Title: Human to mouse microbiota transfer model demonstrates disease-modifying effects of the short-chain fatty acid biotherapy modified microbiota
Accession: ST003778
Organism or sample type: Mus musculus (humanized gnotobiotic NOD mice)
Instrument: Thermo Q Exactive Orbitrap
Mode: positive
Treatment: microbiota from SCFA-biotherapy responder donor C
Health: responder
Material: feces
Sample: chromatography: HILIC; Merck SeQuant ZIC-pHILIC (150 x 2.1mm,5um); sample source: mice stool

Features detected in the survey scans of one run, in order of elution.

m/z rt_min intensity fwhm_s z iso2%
235.1083 6.19 4.5e6 41 - -
266.1024 6.19 2.8e6 45 - -
285.0761 6.19 2.8e6 37 - -
296.1128 6.19 2.5e6 53 - -
281.1500 6.19 2.2e6 50 - -
294.1332 6.19 1.8e6 37 - -
198.0767 6.19 1.7e6 47 - -
170.0816 6.19 1.6e6 70 - -
308.1128 6.19 1.5e6 57 - -
354.1546 6.19 1.5e6 22 - -
288.1435 6.19 1.4e6 27 - -
365.1448 6.19 1.2e6 38 - -
307.1292 6.19 1.2e6 27 - -
181.0501 6.19 1.1e6 34 - -
300.1436 6.19 1.1e6 17 - -
246.1240 6.19 1.1e6 24 - -
284.1483 6.19 1.0e6 25 - -
247.1298 6.19 9.7e5 55 - -
342.1537 6.21 3.0e6 39 - -
214.1081 6.21 2.4e6 57 - -
130.0866 6.21 2.3e6 47 - -
298.1284 6.21 2.3e6 40 - -
269.1135 6.21 2.0e6 25 - -
252.0871 6.21 1.9e6 40 - -
227.1759 6.21 1.9e6 23 - -
370.1500 6.21 1.9e6 32 - -
252.1234 6.21 1.6e6 42 - -
184.0974 6.21 1.6e6 52 - -
340.1393 6.21 1.5e6 44 - -
273.1452 6.21 1.4e6 35 - -
326.1593 6.21 1.4e6 28 - -
201.0764 6.21 1.4e6 26 - -
180.0661 6.21 1.3e6 87 - -
276.1451 6.21 1.1e6 27 - -
165.0550 6.21 1.1e6 18 - -
224.1286 6.21 1.1e6 32 - -
206.1028 6.21 1.1e6 23 - -
189.0697 6.21 1.0e6 44 - -
408.1661 6.21 1.0e6 49 - -
254.1503 6.22 4.8e6 26 1 -
243.0869 6.22 4.2e6 42 - -
171.1132 6.22 3.0e6 99 - -
283.1415 6.22 2.9e6 96 - -
268.1180 6.22 2.4e6 40 - -
242.1026 6.22 2.2e6 45 - -
216.1236 6.22 2.1e6 88 - -
265.1186 6.22 1.8e6 32 - -
188.0923 6.22 1.8e6 69 - -
314.1231 6.22 1.8e6 32 - -
260.1135 6.22 1.7e6 35 - -
232.1184 6.22 1.6e6 51 - -
366.1552 6.22 1.4e6 27 - -
326.1236 6.22 1.3e6 45 - -
198.1131 6.22 1.3e6 38 - -
257.1136 6.22 1.2e6 25 - -
327.1069 6.22 1.2e6 25 - -
144.0659 6.22 1.2e6 39 - -
217.0644 6.22 1.1e6 32 - -
251.1263 6.22 1.1e6 98 - -
207.0659 6.22 1.0e6 32 - -
423.1784 6.22 9.9e5 29 - -
230.1029 6.24 2.4e6 91 - -
310.1471 6.24 2.0e6 41 - -
228.1235 6.24 1.9e6 52 - -
211.1082 6.24 1.7e6 48 - -
282.0971 6.24 1.5e6 39 - -
334.0903 6.24 1.4e6 31 - -
183.1134 6.24 1.3e6 44 - -
228.0694 6.24 1.1e6 44 - -
256.1300 6.24 1.1e6 61 - -
304.1388 6.24 1.1e6 29 - -
287.1415 6.24 1.0e6 6 - -
302.1231 6.24 1.0e6 43 - -
183.0658 6.24 1.0e6 48 - -
368.1704 6.24 9.3e5 8 - -
236.0927 6.25 2.4e6 46 - -
244.1184 6.25 2.3e6 50 - -
225.0764 6.25 2.2e6 48 - -
202.1080 6.25 1.7e6 60 - -
284.1122 6.25 1.6e6 73 - -
250.1078 6.25 1.4e6 48 - -
216.0872 6.25 1.2e6 62 - -
111.0443 6.25 1.0e6 40 - -
329.1349 6.25 1.0e6 21 - -
100.0684 6.25 9.8e5 23 - -
151.0969 6.27 4.0e6 36 - -
257.0715 6.27 4.0e6 37 - -
270.0976 6.27 3.8e6 48 - -
309.0376 6.27 3.1e6 41 - -
168.1235 6.27 1.9e6 35 - -
241.1184 6.27 1.4e6 68 - -
255.0199 6.27 9.3e5 7 - -
200.0923 6.28 3.7e6 55 - -
382.1489 6.28 3.2e6 48 - -
271.1294 6.28 1.8e6 45 - -
255.0377 6.28 1.7e6 29 - -
213.0747 6.28 1.4e6 44 - -
100.0843 6.28 9.8e5 32 - -
264.0868 6.28 9.2e5 77 - -
563.1380 6.30 3.7e6 26 1 -
